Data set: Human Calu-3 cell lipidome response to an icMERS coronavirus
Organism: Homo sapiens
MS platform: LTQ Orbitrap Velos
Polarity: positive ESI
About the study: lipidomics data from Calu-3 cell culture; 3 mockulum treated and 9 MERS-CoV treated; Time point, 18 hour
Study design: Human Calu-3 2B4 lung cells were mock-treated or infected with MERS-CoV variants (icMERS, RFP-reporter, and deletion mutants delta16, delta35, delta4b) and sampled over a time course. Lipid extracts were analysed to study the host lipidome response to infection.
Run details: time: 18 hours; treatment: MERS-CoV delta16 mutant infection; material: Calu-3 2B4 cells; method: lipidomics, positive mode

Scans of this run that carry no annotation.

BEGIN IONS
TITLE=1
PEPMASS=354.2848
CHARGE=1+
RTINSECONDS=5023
103.0043 100
175.0621 53
294.2386 5
336.3043 26
337.2380 34
END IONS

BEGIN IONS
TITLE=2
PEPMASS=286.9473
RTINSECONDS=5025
104.9137 100
176.9837 12
205.0037 12
226.1379 9
227.0408 23
229.0028 34
245.1384 7
268.2788 10
269.1347 33
270.0768 11
END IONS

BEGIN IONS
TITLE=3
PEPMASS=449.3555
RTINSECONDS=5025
104.9920 4
109.1009 5
134.8397 3
149.0225 8
150.0272 6
179.0269 8
266.9879 6
297.9305 4
389.2327 4
449.3578 100
END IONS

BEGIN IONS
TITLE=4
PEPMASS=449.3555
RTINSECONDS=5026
141.0886 21
142.0794 16
289.0687 16
290.1565 19
291.1620 26
367.1082 16
389.1820 48
391.1863 25
431.3176 100
432.3464 15
END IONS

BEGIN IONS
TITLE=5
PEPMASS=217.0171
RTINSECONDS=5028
59.0522 10
110.9694 7
147.1156 5
155.0469 26
157.0037 100
157.8618 8
173.0520 38
175.1254 11
175.9967 6
199.0892 43
END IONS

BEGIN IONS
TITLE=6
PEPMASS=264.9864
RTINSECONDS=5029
221.9922 8
222.9763 100
223.9778 22
247.2419 4
264.9864 76
END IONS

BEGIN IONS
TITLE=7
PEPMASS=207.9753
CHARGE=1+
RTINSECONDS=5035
123.1524 24
125.0586 26
149.0888 21
151.1552 25
166.0533 100
166.9691 75
171.0495 35
172.1257 20
180.2277 22
191.1018 92
END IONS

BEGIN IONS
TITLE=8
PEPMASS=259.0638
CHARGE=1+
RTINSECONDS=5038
156.8183 38
177.0694 19
199.0912 36
213.0679 15
215.1627 15
216.9736 100
231.1201 11
240.1531 21
241.0697 72
242.1511 26
END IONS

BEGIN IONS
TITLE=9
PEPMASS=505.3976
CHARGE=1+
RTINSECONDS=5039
417.4799 11
421.1349 11
423.0999 18
445.2826 54
446.2524 11
447.3029 34
461.3885 17
487.4618 100
488.5473 33
496.9538 45
END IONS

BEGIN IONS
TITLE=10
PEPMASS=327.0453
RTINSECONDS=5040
98.9837 13
153.0694 5
223.9943 33
224.9785 66
233.0358 8
249.9738 16
266.0052 10
266.9863 100
267.0110 18
267.9936 7
END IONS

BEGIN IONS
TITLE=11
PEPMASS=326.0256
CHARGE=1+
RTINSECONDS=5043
222.9936 4
223.9779 6
224.9787 33
266.0056 41
266.9890 100
END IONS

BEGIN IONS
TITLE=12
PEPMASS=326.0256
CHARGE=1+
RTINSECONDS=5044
241.0529 6
251.2195 5
265.1003 9
266.0127 100
267.0426 28
268.2547 9
284.2662 8
307.3065 29
308.3289 36
309.2353 12
END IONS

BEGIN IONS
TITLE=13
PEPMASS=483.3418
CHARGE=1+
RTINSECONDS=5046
301.2462 2
329.1269 4
343.2071 3
401.1533 2
423.1813 6
425.2076 4
465.3917 10
466.3757 5
475.0311 2
483.3484 100
END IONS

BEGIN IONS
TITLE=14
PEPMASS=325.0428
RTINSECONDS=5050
123.1154 9
237.1441 10
243.1263 9
265.0428 100
266.0762 24
267.1561 25
289.2501 10
306.2193 13
307.2584 100
308.2464 10
END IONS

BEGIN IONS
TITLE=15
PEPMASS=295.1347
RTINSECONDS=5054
177.0315 8
179.1154 13
207.1516 10
221.0750 10
235.0944 31
236.1722 8
237.1039 40
259.1790 15
277.1506 100
278.2415 14
END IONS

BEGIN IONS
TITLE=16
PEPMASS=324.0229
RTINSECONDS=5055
222.9763 17
238.9998 6
264.0029 43
264.9868 100
END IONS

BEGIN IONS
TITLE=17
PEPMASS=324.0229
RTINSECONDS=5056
179.0254 12
238.9831 21
263.0888 18
264.0811 77
265.0579 46
266.0433 15
268.2403 11
305.2729 58
306.1963 100
307.1252 31
END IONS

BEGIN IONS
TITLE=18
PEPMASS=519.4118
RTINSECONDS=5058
387.0942 11
431.3231 11
434.0371 12
434.9547 12
437.1067 12
458.7351 12
459.4007 32
461.2897 26
501.4406 100
502.3768 25
END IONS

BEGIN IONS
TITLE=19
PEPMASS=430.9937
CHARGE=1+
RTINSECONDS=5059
98.9838 100
104.9919 47
208.9531 20
210.9507 10
311.2939 77
312.2978 12
343.0130 8
END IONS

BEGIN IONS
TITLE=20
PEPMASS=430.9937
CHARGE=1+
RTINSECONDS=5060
237.0688 21
311.2522 100
312.3906 23
318.8603 41
320.8812 93
343.0581 35
348.9234 46
371.0949 35
373.0919 41
413.3131 71
END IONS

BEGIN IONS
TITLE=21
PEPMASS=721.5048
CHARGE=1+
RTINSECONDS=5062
146.9811 5
184.0730 100
185.0772 12
223.0988 5
231.1716 5
300.1832 5
400.9956 11
462.3491 6
482.1081 6
715.1642 5
END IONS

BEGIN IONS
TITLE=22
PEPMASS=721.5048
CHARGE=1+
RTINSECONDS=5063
184.0909 27
636.6619 18
640.3461 22
660.7186 20
661.5740 56
663.6677 24
676.6962 14
702.9039 24
703.6636 100
704.5976 43
END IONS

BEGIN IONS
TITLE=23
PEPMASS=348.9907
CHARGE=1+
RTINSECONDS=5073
266.9703 16
289.1773 40
291.0847 29
303.2384 10
305.2136 12
307.1693 20
330.2883 15
331.2649 100
332.2463 10
340.3189 16
END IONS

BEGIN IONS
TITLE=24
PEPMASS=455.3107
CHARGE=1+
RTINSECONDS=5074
315.1558 20
329.1107 29
370.1411 22
371.0627 30
373.1178 58
395.2347 61
397.2606 29
419.3816 24
437.2886 100
438.3262 29
END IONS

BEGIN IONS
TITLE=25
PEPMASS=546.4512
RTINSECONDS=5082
447.3633 19
461.0655 18
465.2006 24
485.3818 9
486.3132 21
487.1096 15
488.3319 16
511.3212 13
528.4835 47
529.4423 100
END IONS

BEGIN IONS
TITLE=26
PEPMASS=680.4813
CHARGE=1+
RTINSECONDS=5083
595.2988 35
596.2057 13
598.1863 21
620.2816 28
621.3184 20
622.5219 41
624.3925 26
637.6622 12
662.4590 100
663.4453 63
END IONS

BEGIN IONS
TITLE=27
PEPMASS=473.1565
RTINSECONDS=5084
103.0748 12
104.9917 14
116.9676 19
195.0357 100
209.0792 5
237.0821 17
296.9415 11
305.0941 18
361.1561 67
417.2179 60
END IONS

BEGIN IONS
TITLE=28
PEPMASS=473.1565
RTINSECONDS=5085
194.9356 11
237.0139 100
391.0427 8
399.1983 7
413.2551 15
415.2066 13
417.2414 81
454.3578 7
455.3630 41
456.3641 10
END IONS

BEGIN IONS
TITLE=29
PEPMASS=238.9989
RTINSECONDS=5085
116.9677 51
117.9710 20
138.0002 14
162.0002 9
179.0266 18
180.9947 10
195.0358 49
196.0393 100
197.0403 22
238.9998 17
END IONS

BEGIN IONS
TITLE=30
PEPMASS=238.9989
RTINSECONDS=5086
178.9752 41
182.1360 6
194.9913 43
196.0081 100
197.0166 26
220.2343 4
221.1378 21
222.1661 5
END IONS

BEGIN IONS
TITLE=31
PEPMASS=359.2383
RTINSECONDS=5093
211.1317 11
271.1422 11
275.1379 13
285.2352 15
299.2197 17
301.1102 14
315.1329 13
317.1550 19
341.3431 100
342.3381 19
END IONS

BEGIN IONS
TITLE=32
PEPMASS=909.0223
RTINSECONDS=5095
607.6121 23
625.6767 29
626.5682 17
627.7197 35
823.6327 17
824.7542 28
849.7440 100
850.9068 94
890.8151 20
891.8414 25
END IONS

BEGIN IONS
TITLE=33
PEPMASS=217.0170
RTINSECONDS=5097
59.0729 8
115.0491 7
154.9987 30
157.0806 100
158.0126 7
173.0637 37
175.1174 10
175.9950 7
189.1497 8
199.1381 43
END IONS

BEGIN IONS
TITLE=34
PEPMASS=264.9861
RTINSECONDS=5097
221.9923 8
222.9763 100
223.9779 28
247.2415 5
264.9865 81
END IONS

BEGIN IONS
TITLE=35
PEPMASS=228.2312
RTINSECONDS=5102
128.0120 74
167.9295 70
169.0455 11
170.0190 38
170.9849 12
186.1202 18
186.9640 24
192.1440 11
210.0783 100
211.1780 53
END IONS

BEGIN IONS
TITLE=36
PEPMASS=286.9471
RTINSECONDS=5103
104.9919 100
177.0669 8
END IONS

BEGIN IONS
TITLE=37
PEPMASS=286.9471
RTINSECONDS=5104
104.9224 100
205.0777 28
213.1483 8
226.9832 10
228.8949 18
243.1978 7
245.1539 7
268.2373 21
269.2066 29
270.1722 7
END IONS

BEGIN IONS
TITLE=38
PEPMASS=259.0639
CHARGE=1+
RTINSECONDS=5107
156.8788 45
163.1410 15
185.0992 13
199.0931 19
216.2366 16
217.0076 100
217.7975 12
240.2440 25
241.1227 85
242.1176 19
END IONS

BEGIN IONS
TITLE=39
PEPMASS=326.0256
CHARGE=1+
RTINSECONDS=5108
98.9839 14
153.0698 9
223.9945 38
224.9788 100
233.0360 13
249.9738 14
251.0468 7
266.0055 10
266.9870 87
267.0117 11
END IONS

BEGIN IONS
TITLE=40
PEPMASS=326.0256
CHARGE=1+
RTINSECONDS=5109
133.0461 8
196.9895 12
245.1048 12
250.9779 26
266.1383 8
267.0102 100
269.0552 8
285.2610 6
308.3086 11
309.2388 28
END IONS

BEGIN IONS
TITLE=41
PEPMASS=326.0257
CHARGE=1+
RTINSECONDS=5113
223.9780 7
224.9786 33
266.0055 43
266.9890 100
END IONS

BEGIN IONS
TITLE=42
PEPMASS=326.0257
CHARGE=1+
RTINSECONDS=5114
181.0491 7
241.0232 5
265.2070 18
265.9691 100
266.9812 34
268.1227 6
284.2332 8
307.2283 35
308.2631 45
309.1707 18
END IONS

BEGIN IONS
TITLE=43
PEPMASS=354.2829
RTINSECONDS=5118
103.0347 100
175.0457 66
269.9883 5
295.1428 4
296.2491 4
336.3477 26
337.2425 31
END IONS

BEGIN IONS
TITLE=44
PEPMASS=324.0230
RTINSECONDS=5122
222.9762 18
238.9995 5
264.0028 45
264.9865 100
END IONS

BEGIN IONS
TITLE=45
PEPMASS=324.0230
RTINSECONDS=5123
180.0065 19
238.9752 27
263.2435 22
264.1371 84
265.0298 49
266.0177 20
289.1422 18
305.2777 66
306.2402 100
307.3247 22
END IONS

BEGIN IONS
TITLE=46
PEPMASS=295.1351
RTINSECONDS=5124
123.0511 9
179.0698 10
207.1656 10
221.1318 11
234.9831 25
237.0891 35
249.2071 7
259.1249 11
277.1978 100
278.1651 10
END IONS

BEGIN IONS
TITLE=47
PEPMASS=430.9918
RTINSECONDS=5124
98.9838 100
104.9920 75
186.9941 5
208.9527 43
210.9490 19
311.2940 76
312.2969 15
320.9168 8
343.0147 11
364.8707 4
END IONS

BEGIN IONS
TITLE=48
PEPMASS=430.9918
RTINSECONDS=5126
237.1186 24
311.2726 100
319.0237 34
320.9627 73
343.0258 29
349.0220 48
371.1908 29
373.1837 16
412.2716 20
413.3044 63
END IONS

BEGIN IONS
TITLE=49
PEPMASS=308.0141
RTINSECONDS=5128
178.0387 22
248.2199 35
249.2383 21
250.1222 18
251.1700 13
266.1815 16
267.0081 52
289.2419 27
290.2220 100
291.1723 19
END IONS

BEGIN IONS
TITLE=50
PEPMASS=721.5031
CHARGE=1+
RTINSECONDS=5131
184.0728 100
185.0765 16
263.2790 6
281.2241 6
333.3189 6
400.9977 14
460.1855 6
469.7091 6
513.4215 7
631.9259 7
END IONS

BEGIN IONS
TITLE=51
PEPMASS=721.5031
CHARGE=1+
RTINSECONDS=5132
636.0859 34
637.2571 23
639.2860 42
661.3223 87
662.4775 26
663.5022 37
685.3560 32
702.5535 28
703.5565 100
704.5558 50
END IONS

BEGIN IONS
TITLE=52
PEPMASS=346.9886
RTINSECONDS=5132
104.9920 100
117.9727 17
146.9009 18
171.9219 18
171.9379 20
177.0133 18
206.9194 17
266.0851 17
286.9798 53
322.3357 19
END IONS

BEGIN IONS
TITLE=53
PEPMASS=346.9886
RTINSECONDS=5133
187.0029 21
249.0957 11
262.0497 15
264.9189 25
287.1309 67
289.1520 24
301.2182 26
305.1550 33
319.3641 16
329.2221 100
END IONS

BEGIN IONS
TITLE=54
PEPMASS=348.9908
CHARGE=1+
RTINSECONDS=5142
193.1603 9
243.1840 9
261.2082 11
266.9655 24
289.0665 44
291.1328 24
305.3445 17
307.0011 13
331.2098 100
332.2847 13
END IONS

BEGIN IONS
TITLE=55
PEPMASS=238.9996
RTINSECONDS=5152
116.9678 71
117.9710 31
138.0003 19
162.0002 7
179.0267 15
180.9948 11
195.0359 54
196.0393 100
197.0406 20
238.9998 18
END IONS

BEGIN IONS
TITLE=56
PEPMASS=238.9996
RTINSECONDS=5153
178.9454 54
182.1379 8
194.9650 54
195.9738 100
196.9952 32
221.0972 31
222.1400 6
END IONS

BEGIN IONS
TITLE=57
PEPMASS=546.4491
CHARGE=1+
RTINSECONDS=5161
447.3848 28
459.4514 12
461.0461 11
465.1554 11
486.1818 16
487.2293 17
488.2363 14
489.1878 11
528.4722 60
529.3875 100
END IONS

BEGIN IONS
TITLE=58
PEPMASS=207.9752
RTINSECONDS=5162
135.0663 18
147.8722 31
150.1038 28
151.0858 32
165.0652 51
165.9775 27
180.1782 42
189.0941 28
190.0774 100
191.1828 79
END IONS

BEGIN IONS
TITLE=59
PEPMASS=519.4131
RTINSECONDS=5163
434.2268 11
435.2138 10
437.1070 15
445.3857 10
459.4065 32
460.3839 12
461.3435 30
483.5505 10
501.5076 100
502.4126 27
END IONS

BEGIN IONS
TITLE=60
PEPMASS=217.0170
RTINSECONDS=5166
115.0361 6
155.0756 18
157.0141 100
157.9613 15
173.0173 33
175.0494 13
198.1910 5
199.0660 42
END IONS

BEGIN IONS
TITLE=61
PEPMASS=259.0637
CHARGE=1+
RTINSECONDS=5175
156.8586 41
177.0003 19
184.9973 12
198.1172 16
199.1564 36
215.0832 12
217.0544 100
240.1853 31
241.0967 55
242.1052 26
END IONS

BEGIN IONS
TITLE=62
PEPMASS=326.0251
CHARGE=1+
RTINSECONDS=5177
222.9931 5
223.9780 13
224.9786 75
266.0056 36
266.9890 100
END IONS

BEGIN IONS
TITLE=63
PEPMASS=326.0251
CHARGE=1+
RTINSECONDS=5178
237.1855 6
265.1002 10
265.9962 100
267.0716 29
268.1518 8
284.2033 7
289.2854 5
307.2709 28
308.2481 50
309.1610 14
END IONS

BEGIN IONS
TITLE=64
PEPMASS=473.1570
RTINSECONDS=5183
103.0747 8
104.9922 11
116.9677 7
181.0816 4
195.0358 67
197.9102 4
237.0827 51
296.9412 9
361.1564 27
417.2184 100
END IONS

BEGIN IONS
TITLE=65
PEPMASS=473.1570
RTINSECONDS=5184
194.9752 11
237.0197 100
385.2029 8
391.0180 7
413.1200 14
415.2104 10
417.2412 85
454.4162 10
455.3815 30
456.2919 11
END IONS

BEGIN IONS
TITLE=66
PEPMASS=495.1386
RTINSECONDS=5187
259.0642 100
383.1400 14
439.2022 42
END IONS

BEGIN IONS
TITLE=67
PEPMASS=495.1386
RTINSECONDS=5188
258.9831 100
383.1348 5
413.3235 7
435.3030 12
437.2494 7
439.1723 90
476.4410 11
477.3402 17
END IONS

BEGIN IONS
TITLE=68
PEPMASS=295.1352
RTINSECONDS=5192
123.0184 11
178.9980 13
221.0979 9
235.1098 26
237.0261 25
249.1670 9
253.0409 9
259.2220 20
277.1054 100
278.1278 7
END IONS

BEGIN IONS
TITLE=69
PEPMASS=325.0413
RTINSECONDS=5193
181.0825 8
242.9803 9
264.2302 13
264.9821 100
265.9737 25
266.9934 16
283.0799 8
289.2269 10
306.2055 20
307.2241 84
END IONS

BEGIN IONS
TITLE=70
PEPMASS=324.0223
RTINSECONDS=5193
222.9762 18
238.9993 6
264.0027 42
264.9865 100
END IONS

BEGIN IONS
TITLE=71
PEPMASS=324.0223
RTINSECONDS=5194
179.1122 11
238.9456 27
263.2180 21
264.0835 80
265.0184 61
266.0274 21
281.2260 14
305.2644 81
306.2451 100
307.2101 45
END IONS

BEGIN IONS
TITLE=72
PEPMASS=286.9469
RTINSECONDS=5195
104.9919 100
177.0670 15
END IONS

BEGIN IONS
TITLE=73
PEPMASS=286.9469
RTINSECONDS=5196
104.9948 100
177.0284 7
205.0167 14
226.1956 8
227.1136 19
228.9264 25
245.1581 11
268.1746 16
269.1479 36
270.1384 14
END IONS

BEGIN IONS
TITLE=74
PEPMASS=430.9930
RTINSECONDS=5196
98.9837 100
104.9919 82
208.9528 37
210.9496 19
311.2936 80
312.2966 13
316.9229 6
320.9168 8
343.0155 14
361.0262 6
END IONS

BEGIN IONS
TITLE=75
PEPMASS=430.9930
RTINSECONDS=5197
237.1161 19
311.3300 100
318.9575 42
320.9603 85
343.0560 25
349.0497 52
371.2445 36
373.1440 22
412.3697 22
413.3173 65
END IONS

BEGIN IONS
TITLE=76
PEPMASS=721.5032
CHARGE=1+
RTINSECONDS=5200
184.0729 100
185.0770 12
192.7751 6
261.0654 6
267.9508 6
289.3495 7
377.9123 7
400.9971 13
572.6248 6
693.4123 6
END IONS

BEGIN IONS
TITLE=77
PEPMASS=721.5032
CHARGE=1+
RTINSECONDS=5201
184.0498 32
616.5291 20
636.5540 43
659.6514 22
661.5363 67
663.3081 43
685.9843 26
702.9600 48
703.6722 100
704.5134 36
END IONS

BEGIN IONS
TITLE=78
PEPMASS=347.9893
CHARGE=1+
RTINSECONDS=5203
247.1402 14
263.2344 22
287.2048 22
288.1588 44
289.9755 29
290.8445 15
305.3736 17
306.3434 20
330.3420 100
331.2257 35
END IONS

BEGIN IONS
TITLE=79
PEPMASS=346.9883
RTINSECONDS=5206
187.0276 18
265.0244 23
285.2402 11
287.1605 36
289.2715 18
301.3448 14
303.2310 25
305.1897 23
329.3397 100
330.2498 25
END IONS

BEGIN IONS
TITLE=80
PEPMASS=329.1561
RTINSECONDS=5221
183.0438 20
197.0131 29
247.0593 16
251.0214 24
252.9156 100
255.0488 61
268.2176 23
269.0817 29
311.2635 61
312.1446 17
END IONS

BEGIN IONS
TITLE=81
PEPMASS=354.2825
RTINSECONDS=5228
102.9834 100
175.0763 67
269.0770 5
294.1965 8
336.2969 19
337.2627 32
END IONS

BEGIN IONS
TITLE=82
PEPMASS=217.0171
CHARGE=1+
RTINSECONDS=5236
114.0559 4
115.0221 6
155.0009 35
157.0392 100
157.9883 7
173.0257 37
176.0096 7
199.1432 39
END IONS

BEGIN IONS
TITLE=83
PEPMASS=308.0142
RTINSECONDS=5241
178.0669 17
248.0740 48
250.1540 27
265.0704 12
266.0961 15
267.0617 58
272.3104 12
289.2753 36
290.1523 100
291.2412 33
END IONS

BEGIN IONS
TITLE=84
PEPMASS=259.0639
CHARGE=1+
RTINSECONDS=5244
156.9349 60
175.2073 8
176.9583 13
199.0219 14
201.1841 10
203.1973 6
216.9310 100
240.2336 23
241.1744 67
242.1913 25
END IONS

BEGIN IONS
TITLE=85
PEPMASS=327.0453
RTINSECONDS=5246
98.9838 14
163.0343 5
223.9944 31
224.9786 70
233.0359 6
249.9738 12
266.0049 12
266.9866 100
267.0115 16
267.9926 6
END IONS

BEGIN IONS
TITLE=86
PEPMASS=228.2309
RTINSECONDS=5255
128.0737 81
168.0378 92
169.0664 17
170.1466 45
182.1568 21
187.0177 28
192.1640 24
193.2269 21
210.1357 100
211.1555 43
END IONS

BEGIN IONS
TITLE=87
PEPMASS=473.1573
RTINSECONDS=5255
103.0750 6
104.9921 15
116.9676 18
195.0357 100
227.0412 6
237.0828 24
296.9424 17
305.0921 10
361.1556 65
417.2182 70
END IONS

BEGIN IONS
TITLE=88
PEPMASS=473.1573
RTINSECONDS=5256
236.9912 100
388.2284 7
391.1505 11
413.0967 17
415.2112 9
417.2111 72
445.3661 6
454.5327 13
455.3514 30
456.1699 7
END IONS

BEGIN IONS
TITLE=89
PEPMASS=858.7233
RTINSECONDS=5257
184.0604 100
602.2204 26
771.3799 22
773.4124 35
774.3328 24
798.6288 26
799.5135 17
800.5209 20
840.7911 65
841.7150 55
END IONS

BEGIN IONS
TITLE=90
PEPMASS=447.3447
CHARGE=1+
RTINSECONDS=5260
85.0594 24
99.0283 21
141.0364 92
148.9279 9
289.1153 100
307.1974 38
429.3342 9
END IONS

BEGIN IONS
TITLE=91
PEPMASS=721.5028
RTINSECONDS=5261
181.9114 7
184.0729 100
185.0752 9
314.7052 7
338.1902 7
400.9962 19
495.2448 7
512.4354 7
633.5507 7
661.4529 9
END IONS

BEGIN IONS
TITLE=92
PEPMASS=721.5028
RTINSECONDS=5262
636.6386 29
639.2405 28
660.0560 20
661.5157 74
662.5254 31
663.6569 34
677.3828 28
702.6967 34
703.7087 100
704.6294 20
END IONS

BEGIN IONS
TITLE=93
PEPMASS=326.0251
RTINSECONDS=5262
223.9779 6
224.9785 27
266.0054 40
266.9889 100
END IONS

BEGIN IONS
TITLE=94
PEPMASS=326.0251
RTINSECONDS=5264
241.0915 5
265.0505 10
265.9823 100
266.9809 29
268.1037 7
289.2872 5
290.2529 6
307.2717 24
308.1668 41
309.2285 13
END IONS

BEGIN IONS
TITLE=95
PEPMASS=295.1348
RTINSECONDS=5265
136.9259 8
177.1577 8
178.9822 9
207.0179 11
235.0320 25
237.0591 34
249.2566 9
253.1627 12
277.1986 100
278.2114 14
END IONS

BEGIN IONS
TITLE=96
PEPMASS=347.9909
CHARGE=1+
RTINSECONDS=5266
261.1114 13
266.9333 33
289.1368 42
291.1360 27
303.2549 16
305.0714 13
330.3056 25
331.1584 100
332.2717 18
340.1361 17
END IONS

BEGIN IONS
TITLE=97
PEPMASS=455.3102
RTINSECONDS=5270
315.1909 29
325.1967 23
329.2956 26
371.1725 27
373.0828 38
381.3598 26
395.1859 68
397.2292 24
437.3194 100
438.2588 30
END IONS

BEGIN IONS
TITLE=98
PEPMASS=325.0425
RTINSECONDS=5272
237.1758 9
243.0508 12
264.9829 100
265.9541 21
267.0362 24
279.2472 9
283.2148 13
289.2344 17
306.1508 23
307.2032 74
END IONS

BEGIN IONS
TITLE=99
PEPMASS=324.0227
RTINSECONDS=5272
222.9762 40
238.9998 6
264.0028 41
264.9866 100
END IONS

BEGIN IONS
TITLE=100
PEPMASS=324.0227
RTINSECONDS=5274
179.0619 12
235.1530 12
239.0019 26
264.0064 65
264.9688 69
266.0721 23
278.2801 13
305.2071 85
306.2587 100
307.2572 48
END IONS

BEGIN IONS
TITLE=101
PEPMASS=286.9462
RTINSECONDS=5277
104.9920 100
177.0671 9
END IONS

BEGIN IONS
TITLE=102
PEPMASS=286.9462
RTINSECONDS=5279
104.8971 100
205.0911 34
213.1803 12
225.0845 10
227.1302 23
229.0258 25
231.1365 11
245.1461 10
268.2727 14
269.2039 41
END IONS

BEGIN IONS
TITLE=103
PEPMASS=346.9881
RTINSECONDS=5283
187.0093 13
209.0895 12
265.1183 35
285.2279 11
287.0555 34
289.1605 16
305.1855 20
306.0518 12
329.3020 100
330.3368 11
END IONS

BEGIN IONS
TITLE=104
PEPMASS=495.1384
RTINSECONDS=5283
259.0644 100
383.1402 11
439.2025 39
END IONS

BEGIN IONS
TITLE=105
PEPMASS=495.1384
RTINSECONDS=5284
258.9921 100
383.1361 6
409.9734 4
413.2297 7
435.2705 9
439.1672 77
476.4157 7
477.4734 21
END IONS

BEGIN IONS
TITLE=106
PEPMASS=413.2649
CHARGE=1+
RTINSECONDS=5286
171.0255 6
301.1251 100
302.2370 11
325.3182 8
339.1563 10
353.1654 8
355.2683 8
394.3832 6
395.3549 27
396.2993 7
END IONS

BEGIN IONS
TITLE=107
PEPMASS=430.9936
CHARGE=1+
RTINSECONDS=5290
98.9838 100
104.9919 22
311.2941 83
312.2971 21
316.9252 5
END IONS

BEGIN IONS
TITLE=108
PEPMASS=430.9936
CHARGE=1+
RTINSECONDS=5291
311.2602 100
312.3505 23
318.8609 43
320.8123 66
343.0309 30
348.9288 46
371.0550 21
373.1820 20
412.2296 26
413.3346 59
END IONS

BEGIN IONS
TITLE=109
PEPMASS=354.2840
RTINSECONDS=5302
102.9980 100
175.0075 46
294.1427 5
295.0538 5
296.1656 4
336.2740 22
337.2281 32
END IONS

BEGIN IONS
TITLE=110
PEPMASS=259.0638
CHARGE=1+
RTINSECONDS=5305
156.8839 34
176.9541 19
198.0575 17
199.1009 30
215.1189 15
217.0333 100
231.1682 14
240.2004 19
241.1424 67
242.1735 27
END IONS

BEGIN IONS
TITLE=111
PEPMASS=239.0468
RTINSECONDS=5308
116.9677 41
117.9710 19
138.0003 26
162.0001 13
179.0267 42
180.9946 18
182.1535 7
195.0358 41
196.0393 100
197.0405 50
END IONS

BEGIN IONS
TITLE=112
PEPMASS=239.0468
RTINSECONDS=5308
133.0194 8
178.1250 9
179.0103 100
182.2081 12
193.0945 7
195.0432 42
196.0250 88
197.0178 56
221.1537 44
222.1972 14
END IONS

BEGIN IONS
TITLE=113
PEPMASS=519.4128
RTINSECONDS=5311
433.9701 13
437.0137 13
445.3405 11
459.2403 38
460.1361 9
461.2563 25
483.3411 13
501.3771 100
502.3383 27
510.2195 11
END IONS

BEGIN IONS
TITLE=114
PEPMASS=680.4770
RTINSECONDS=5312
595.2666 29
596.2440 10
598.3232 11
620.4645 23
621.3554 12
622.7607 28
624.4282 35
644.7757 11
662.5195 100
663.6223 44
END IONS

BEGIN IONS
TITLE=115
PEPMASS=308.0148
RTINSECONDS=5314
163.1608 14
178.0015 13
248.0892 26
249.1084 20
250.1049 18
266.9555 56
272.1663 12
289.2505 39
290.1046 100
291.1051 43
END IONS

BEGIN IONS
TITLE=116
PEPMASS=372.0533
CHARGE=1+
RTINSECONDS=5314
104.9919 7
228.9011 100
283.2630 4
314.0022 4
315.0106 28
END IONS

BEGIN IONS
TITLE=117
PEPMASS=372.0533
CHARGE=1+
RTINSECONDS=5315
283.2265 7
286.9400 8
289.8945 5
290.8954 6
312.0532 5
313.1296 6
313.9580 100
315.0585 11
354.2456 10
355.2100 9
END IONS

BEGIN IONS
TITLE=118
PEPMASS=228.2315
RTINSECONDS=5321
113.9928 13
128.0249 89
167.9846 100
169.2098 17
170.0880 36
186.1174 27
187.0815 26
192.1818 13
210.2170 79
211.1557 55
END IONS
